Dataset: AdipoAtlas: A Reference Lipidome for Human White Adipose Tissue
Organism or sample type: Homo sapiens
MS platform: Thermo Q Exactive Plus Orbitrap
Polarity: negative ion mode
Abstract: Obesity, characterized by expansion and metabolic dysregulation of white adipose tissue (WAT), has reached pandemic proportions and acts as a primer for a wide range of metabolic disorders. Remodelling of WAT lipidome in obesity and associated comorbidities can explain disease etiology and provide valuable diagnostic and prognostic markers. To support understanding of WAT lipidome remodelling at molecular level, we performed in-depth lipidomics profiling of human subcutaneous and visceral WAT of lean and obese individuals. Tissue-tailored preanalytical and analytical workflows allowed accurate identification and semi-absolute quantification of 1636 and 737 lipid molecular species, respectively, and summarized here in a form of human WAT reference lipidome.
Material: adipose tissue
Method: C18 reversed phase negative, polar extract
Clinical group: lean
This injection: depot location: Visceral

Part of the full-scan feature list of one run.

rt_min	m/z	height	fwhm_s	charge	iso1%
23.22	204.940	3.3e4	63	-	-
23.25	375.910	3.4e4	72	-	-
23.27	134.865	8.5e5	24	-	-
23.27	512.878	1.2e5	129	-	-
23.27	186.981	5.6e4	284	-	-
23.27	165.979	1.9e5	366	-	-
23.28	636.828	5.3e4	75	-	-
23.28	511.884	3.7e4	70	-	-
23.28	172.929	3.6e4	92	-	-
23.30	158.978	1.0e6	8	-	-
23.30	656.885	3.9e5	126	1	13
23.30	646.856	1.7e5	123	-	-
23.30	594.843	5.2e4	67	-	-
23.30	366.874	4.8e4	125	-	-
23.31	432.865	7.0e4	95	-	-
23.31	850.818	4.4e4	51	-	-
23.33	537.900	7.6e4	96	-	-
23.33	526.855	5.2e4	104	-	-
23.33	488.887	3.4e4	97	-	-
23.34	138.987	4.1e4	79	-	-
23.37	137.024	9.1e4	373	-	-
23.43	134.866	4.4e5	81	-	-
23.44	216.937	4.9e4	48	-	-
23.45	181.976	3.6e4	3	-	-
23.46	158.978	9.5e5	8	-	-
23.48	134.865	7.7e5	84	-	-
23.51	579.872	3.3e4	71	-	-
23.52	181.976	3.2e4	4	-	-
23.59	1323.932	4.4e4	16	1	72
23.65	158.978	1.0e6	19	-	-
23.65	112.999	3.8e4	3	-	-
23.69	112.988	5.6e4	15	-	-
23.71	181.976	3.3e4	2	-	-
23.75	160.976	1.6e5	8	-	-
23.75	205.014	3.4e4	29	-	-
23.78	181.976	3.3e4	5	-	-
23.84	112.999	4.3e4	6	-	-
23.88	725.876	3.3e4	16	-	-
23.91	160.976	1.5e5	12	-	-
23.92	158.978	1.0e6	10	-	-
23.92	590.902	4.0e4	22	-	-
23.93	181.976	4.1e4	13	-	-
23.98	139.007	3.6e5	237	-	-
23.98	112.999	4.6e4	5	-	-
24.01	158.978	1.1e6	4	-	-
24.08	112.999	3.7e4	5	-	-
24.10	127.040	3.6e4	19	-	-
24.13	204.124	8.4e4	137	-	-
24.14	160.976	1.9e5	13	-	-
24.14	451.291	8.6e4	282	-	-
24.14	762.600	3.6e4	10	-	-
24.16	112.999	3.6e4	5	-	-
24.20	205.014	4.6e4	7	-	-
24.22	160.976	1.8e5	3	-	-
24.24	181.976	3.9e4	22	-	-
24.26	160.976	1.7e5	3	-	-
24.29	139.007	2.8e5	6	-	-
24.29	160.976	1.6e5	3	-	-
24.30	112.999	3.9e4	8	-	-
24.33	761.597	6.0e4	25	-	-
24.35	216.937	5.1e4	21	-	-
24.38	500.852	6.4e4	22	-	-
24.38	854.830	3.2e4	21	-	-
24.40	646.856	1.6e5	22	-	-
24.40	782.831	6.3e4	21	-	-
24.40	860.847	5.8e4	19	-	-
24.41	714.843	1.0e5	21	1	14
24.41	568.840	5.7e4	22	-	-
24.41	657.888	4.4e4	23	-	-
24.41	636.827	3.9e4	20	-	-
24.41	590.902	3.6e4	13	-	-
24.41	570.837	3.5e4	21	-	-
24.42	648.852	4.8e4	23	-	-
24.44	139.007	2.9e5	24	-	-
24.44	578.869	2.7e5	23	1	11
24.44	792.860	1.2e5	21	-	-
24.44	718.855	8.6e4	23	-	-
24.44	786.843	5.2e4	21	-	-
24.44	594.843	5.1e4	19	-	-
24.44	702.878	4.6e4	21	-	-
24.44	708.826	3.6e4	21	-	-
24.45	656.885	3.7e5	23	-	-
24.45	160.976	1.8e5	11	-	-
24.45	589.901	9.0e4	24	-	-
24.45	504.864	7.5e4	26	-	-
24.45	526.855	5.0e4	22	-	-
24.45	420.899	3.2e4	25	-	-
24.46	640.839	5.0e4	21	-	-
24.47	556.874	3.4e4	24	-	-
24.48	650.868	1.5e5	23	-	-
24.48	522.914	3.9e4	24	-	-
24.51	502.849	3.8e4	22	-	-
24.51	716.840	3.5e4	18	-	-
24.52	160.976	1.6e5	4	-	-
24.52	605.888	4.3e4	21	-	-
24.55	512.878	1.1e5	25	-	-
24.55	537.900	6.3e4	22	-	-
24.55	850.818	3.7e4	21	-	-
24.55	187.942	8.0e4	455	-	-
24.55	572.851	7.2e4	23	-	-
24.55	112.983	4.5e4	6	-	-
24.55	112.999	3.8e4	11	-	-
24.55	928.834	3.6e4	21	-	-
24.56	263.877	4.5e4	22	-	-
24.56	740.846	4.3e4	23	-	-
24.57	724.872	2.0e5	22	1	16
24.57	634.890	7.4e4	22	-	-
24.57	672.859	6.8e4	21	-	-
24.58	137.035	6.9e4	474	-	-
24.60	160.976	1.9e5	6	-	-
24.61	112.983	5.6e4	10	-	-
24.62	128.035	6.9e4	492	-	-
24.70	204.017	4.1e4	16	-	-
24.74	205.014	5.2e4	8	-	-
24.76	160.976	2.0e5	7	-	-
24.76	228.963	9.5e4	57	-	-
24.81	160.976	2.0e5	11	1	5
24.90	231.931	1.7e5	522	-	-
24.93	181.976	3.8e4	17	-	-
24.94	112.999	3.7e4	15	-	-
25.00	160.976	2.0e5	7	-	-
25.06	112.983	5.4e4	10	-	-
25.09	160.976	1.9e5	2	-	-
25.12	112.999	4.4e4	11	-	-
25.15	181.976	4.0e4	11	-	-
25.16	704.815	4.0e4	26	-	-
25.18	160.976	1.7e5	3	-	-
25.20	112.983	4.9e4	3	-	-
25.22	160.976	1.8e5	2	-	-
25.28	181.976	3.5e4	15	-	-
25.39	160.976	2.1e5	11	-	-
25.43	850.818	4.6e4	77	-	-
25.45	160.976	1.9e5	3	-	-
25.55	181.976	3.5e4	11	-	-
25.59	716.839	4.0e4	36	-	-
25.60	662.830	3.8e4	62	-	-
25.64	205.014	3.5e4	35	-	-
25.65	134.865	8.6e5	53	-	-
25.70	160.976	1.9e5	4	-	-
25.70	181.976	3.3e4	5	-	-
25.74	428.961	4.2e4	160	-	-
25.74	101.934	3.4e4	18	-	-
25.75	511.884	3.9e4	96	-	-
25.76	299.919	4.6e4	308	-	-
25.76	160.976	1.9e5	5	-	-
25.83	296.890	1.2e5	158	-	-
25.83	250.965	6.2e4	341	-	-
25.84	160.976	2.1e5	5	-	-
25.85	307.922	4.0e4	157	-	-
25.92	160.976	2.0e5	3	-	-
25.93	434.862	5.1e4	158	-	-
25.94	386.939	5.1e4	168	-	-
25.94	323.909	4.4e4	118	-	-
25.94	181.976	3.9e4	15	-	-
25.95	510.881	4.1e5	160	-	-
25.95	646.856	2.0e5	158	-	-
25.95	376.903	1.6e5	162	-	-
25.95	580.865	1.1e5	157	-	-
25.95	568.840	7.1e4	157	-	-
25.95	918.805	4.0e4	12	-	-
25.95	469.913	9.1e4	159	-	-
25.96	134.865	9.0e5	23	-	-
25.99	570.837	4.8e4	156	-	-
26.00	374.906	4.5e5	163	-	-
26.01	102.957	5.5e5	355	-	-
26.01	160.976	2.1e5	6	-	-
26.03	228.963	1.0e5	76	-	-
26.03	366.874	4.7e4	159	-	-
26.03	579.872	3.8e4	125	-	-
26.09	772.802	3.4e4	26	-	-
26.10	160.976	2.1e5	6	-	-
26.11	636.828	5.3e4	140	-	-
26.11	264.934	5.2e4	201	-	-
26.11	375.910	3.8e4	7	-	-
26.14	114.990	8.0e4	350	-	-
26.17	181.976	4.5e4	13	-	-
26.19	298.887	7.5e4	161	-	-
26.22	181.976	3.6e4	3	-	-
26.25	556.874	5.3e4	97	-	-
26.27	170.944	1.1e5	351	-	-
26.27	443.897	3.9e4	94	-	-
26.27	578.869	3.3e5	158	-	-
26.27	648.853	6.2e4	158	-	-
26.27	496.949	5.0e4	28	-	-
26.27	181.976	4.5e4	3	-	-
26.28	134.865	9.3e5	25	-	-
26.28	160.976	2.0e5	5	-	-
26.31	181.976	3.4e4	6	-	-
26.33	638.824	3.6e4	72	-	-
26.37	160.976	1.9e5	5	-	-
26.40	160.976	1.9e5	4	-	-
26.48	160.976	1.9e5	7	-	-
26.52	134.865	9.6e5	10	-	-
26.52	104.954	2.1e5	355	-	-
26.58	134.865	9.2e5	7	-	-
26.62	160.976	2.2e5	7	-	-
26.65	134.865	9.3e5	5	-	-
26.67	512.878	1.3e5	159	-	-
26.67	181.976	4.6e4	28	-	-
26.68	306.919	6.7e5	349	-	-
26.68	442.894	4.5e5	162	-	-
26.68	401.925	9.9e4	158	-	-
26.68	500.852	7.4e4	156	-	-
26.68	725.876	3.3e4	44	-	-
26.69	292.987	5.9e4	232	-	-
26.69	527.871	3.2e4	117	-	-
26.74	432.865	7.1e4	158	-	-
26.74	488.887	4.9e4	157	-	-
26.75	134.865	1.0e6	13	-	-
26.75	160.976	2.1e5	9	-	-
26.75	436.877	1.4e5	103	-	-
26.75	444.891	1.4e5	162	-	-
26.75	605.888	5.9e4	156	-	-
26.77	240.929	1.9e5	348	-	-
26.78	502.849	5.1e4	153	-	-
26.85	244.888	3.4e4	116	-	-
26.86	564.936	3.2e4	59	-	-
26.88	181.976	4.0e4	18	-	-
26.91	129.976	3.6e5	359	-	-
26.92	134.865	9.7e5	7	-	-
26.92	160.976	2.0e5	4	-	-
26.94	230.900	4.5e4	103	-	-
26.95	360.974	6.4e4	155	-	-
26.95	469.873	3.3e4	40	-	-
26.98	308.916	2.3e5	162	-	-
26.98	157.012	1.6e5	445	-	-
26.98	333.938	1.3e5	162	-	-
27.02	134.865	9.7e5	10	-	-
27.06	312.875	3.4e4	128	-	-
27.10	134.865	9.6e5	6	-	-
27.15	139.007	3.4e5	167	-	-
27.15	537.860	3.3e4	36	-	-
27.19	134.865	9.8e5	6	-	-
27.20	160.976	2.0e5	10	-	-
27.23	134.865	1.0e6	5	-	-
27.23	181.976	3.9e4	7	-	-
27.23	157.872	3.8e4	162	-	-
27.25	160.976	1.9e5	3	-	-
27.29	134.865	9.8e5	6	-	-
27.30	463.896	3.3e4	62	-	-
27.33	160.976	1.8e5	4	-	-
27.33	642.836	3.4e4	11	-	-
27.37	160.976	1.9e5	3	-	-
27.38	364.877	7.3e4	158	-	-
27.42	134.865	1.1e6	6	-	-
27.43	640.839	8.9e4	92	-	-
27.43	776.814	5.7e4	18	-	-
27.43	205.014	3.4e4	46	-	-
27.44	714.844	1.4e5	158	1	15
27.44	263.877	7.3e4	151	-	-
27.45	158.975	4.2e5	84	-	-
27.45	368.889	1.7e5	118	-	-
27.45	572.851	1.5e5	98	1	12
27.45	504.864	1.5e5	111	-	-
27.45	782.831	9.2e4	9	-	-
27.45	537.900	7.9e4	125	-	-
27.45	265.950	7.6e4	161	-	-
27.45	526.855	6.5e4	15	-	-
27.45	458.868	5.3e4	15	-	-
27.45	770.865	4.5e4	9	-	-
27.45	406.880	3.5e4	8	-	-
27.45	802.817	3.4e4	6	-	-
27.46	180.973	1.1e6	356	1	4
27.46	588.898	1.1e6	158	1	11
27.46	582.881	7.1e5	10	1	10
27.46	134.866	6.4e5	4	-	-
27.46	656.885	4.9e5	158	1	13
27.46	724.872	2.8e5	158	-	-
27.46	792.860	1.7e5	8	1	13
27.46	672.859	1.0e5	5	-	-
27.46	402.885	8.6e4	17	1	34
27.46	860.847	8.5e4	6	-	-
27.46	702.878	7.2e4	5	-	-
27.46	708.826	6.5e4	40	-	-
27.46	922.817	6.1e4	6	-	-
27.46	401.885	6.1e4	73	-	-
27.46	594.842	5.4e4	157	-	-
27.46	719.858	5.2e4	5	-	-
27.46	928.834	5.1e4	5	-	-
27.46	651.871	5.0e4	6	1	42
27.46	990.805	3.4e4	4	-	-
27.46	624.861	3.3e4	8	-	-
27.47	514.893	9.7e5	25	1	9
27.47	468.896	2.3e5	159	1	13
27.47	604.872	2.1e5	5	1	14
27.47	786.843	1.7e5	6	1	24
27.47	363.942	1.6e5	6	1	30
27.47	332.922	1.2e5	165	-	-
27.47	854.830	8.9e4	6	1	25
27.47	662.842	5.7e4	5	-	-
27.47	438.874	5.6e4	5	-	-
27.47	808.833	5.1e4	4	-	-
27.47	265.875	3.8e4	67	-	-
27.47	296.957	3.2e4	8	-	-
27.48	498.916	2.7e5	6	1	18
27.48	536.884	2.3e5	110	1	12
27.48	634.890	1.5e5	5	1	20
27.48	400.909	1.3e5	163	-	-
27.48	526.866	1.1e5	6	-	-
27.48	740.846	7.8e4	4	-	-
27.48	844.801	4.1e4	5	-	-
27.48	650.868	4.2e5	13	-	-
27.48	718.855	2.6e5	6	-	-
27.48	566.903	2.4e5	12	1	19
27.48	364.938	2.1e5	6	-	-
27.48	390.892	1.4e5	10	-	-
27.48	352.912	1.4e5	109	-	-
27.48	598.855	1.3e5	5	-	-
27.48	458.879	1.2e5	8	-	-
27.48	666.842	9.8e4	5	-	-
27.48	594.854	7.5e4	8	-	-
27.48	370.886	6.4e4	58	-	-
27.48	354.909	6.3e4	54	-	-
27.48	128.959	6.1e4	6	-	-
27.48	112.988	5.6e4	4	-	-
27.48	506.861	5.6e4	57	-	-
27.48	396.891	5.5e4	9	-	-
27.48	574.848	5.0e4	27	-	-
27.48	730.830	4.7e4	5	-	-
27.48	218.934	4.2e4	9	-	-
27.48	504.872	3.9e4	2	-	-
27.48	379.931	3.7e4	5	-	-
27.48	288.900	3.6e4	52	-	-
27.48	356.888	3.5e4	7	-	-
27.48	448.850	3.2e4	25	-	-
27.49	294.953	1.0e6	6	1	12
27.49	446.906	9.7e5	26	1	8
27.49	159.979	4.2e5	7	1	15
27.49	430.928	3.7e5	7	1	17
27.49	114.989	3.0e5	6	1	13
27.49	130.983	2.8e5	7	1	16
27.49	254.917	2.3e5	11	-	-
27.49	227.967	2.1e5	6	1	17
27.49	322.904	2.0e5	6	-	-
27.49	530.867	1.6e5	5	-	-
27.49	628.874	1.1e5	5	-	-
27.49	462.880	1.1e5	4	-	-
27.49	216.937	1.0e5	7	-	-
27.49	696.861	7.8e4	4	-	-
27.49	333.898	7.6e4	133	-	-
27.49	780.826	7.0e4	5	-	-
27.49	734.829	6.7e4	4	-	-
27.49	724.813	5.2e4	4	-	-
27.49	792.801	5.0e4	4	-	-
27.49	420.899	5.0e4	146	-	-
27.49	361.776	4.7e4	3	-	-
27.49	363.774	4.4e4	5	-	-
27.49	860.786	4.3e4	4	-	-
27.49	764.848	4.3e4	4	-	-
27.49	544.908	4.1e4	3	-	-
27.49	395.908	4.1e4	56	-	-
27.49	531.883	3.9e4	16	-	-
27.49	335.896	3.7e4	42	-	-
27.49	382.911	3.6e4	7	-	-
27.50	186.929	2.1e5	9	-	-
27.50	560.886	1.7e5	5	1	22
27.50	520.849	1.1e5	3	-	-
27.50	164.947	8.5e4	6	-	-
27.50	588.837	8.1e4	5	-	-
27.50	656.825	8.0e4	4	-	-
27.50	284.924	6.5e4	17	-	-
27.50	408.934	6.4e4	4	-	-
27.50	848.812	5.5e4	5	-	-
27.50	368.897	4.0e4	3	-	-
27.50	436.885	3.8e4	4	-	-
27.50	476.921	3.6e4	4	-	-
27.50	234.912	3.4e4	47	-	-
27.50	922.758	3.3e4	4	-	-
27.51	230.766	1.1e6	2	-	-
27.51	644.851	2.7e5	5	-	-
27.51	492.899	2.6e5	4	1	14
27.51	712.839	1.3e5	5	-	-
27.51	452.862	1.3e5	3	-	-
27.51	394.892	1.1e5	5	-	-
27.51	148.950	8.7e4	6	-	-
27.51	718.796	6.5e4	3	-	-
27.51	660.825	6.5e4	4	-	-
27.51	246.936	5.8e4	7	-	-
27.51	728.813	5.5e4	4	-	-
27.51	300.910	5.2e4	3	-	-
27.51	786.782	4.7e4	3	-	-
27.51	634.822	4.0e4	10	-	-
27.51	498.855	3.7e4	2	-	-
27.51	302.899	3.6e4	44	-	-
27.52	576.864	5.5e5	3	1	11
27.52	424.911	3.7e5	4	1	14
27.52	138.860	2.8e5	6	-	-
27.52	384.875	1.7e5	4	-	-
27.52	582.820	1.5e5	3	-	-
27.52	774.809	1.0e5	3	-	-
27.52	650.808	1.0e5	3	-	-
27.52	300.902	1.0e5	101	-	-
27.52	690.844	7.2e4	3	-	-
27.52	259.933	5.1e4	8	-	-
27.52	175.969	5.1e4	6	-	-
27.52	221.800	5.0e4	9	-	-
27.52	842.795	4.6e4	2	-	-
27.52	758.831	4.5e4	4	-	-
27.52	916.740	4.1e4	2	-	-
27.52	430.867	4.1e4	4	-	-
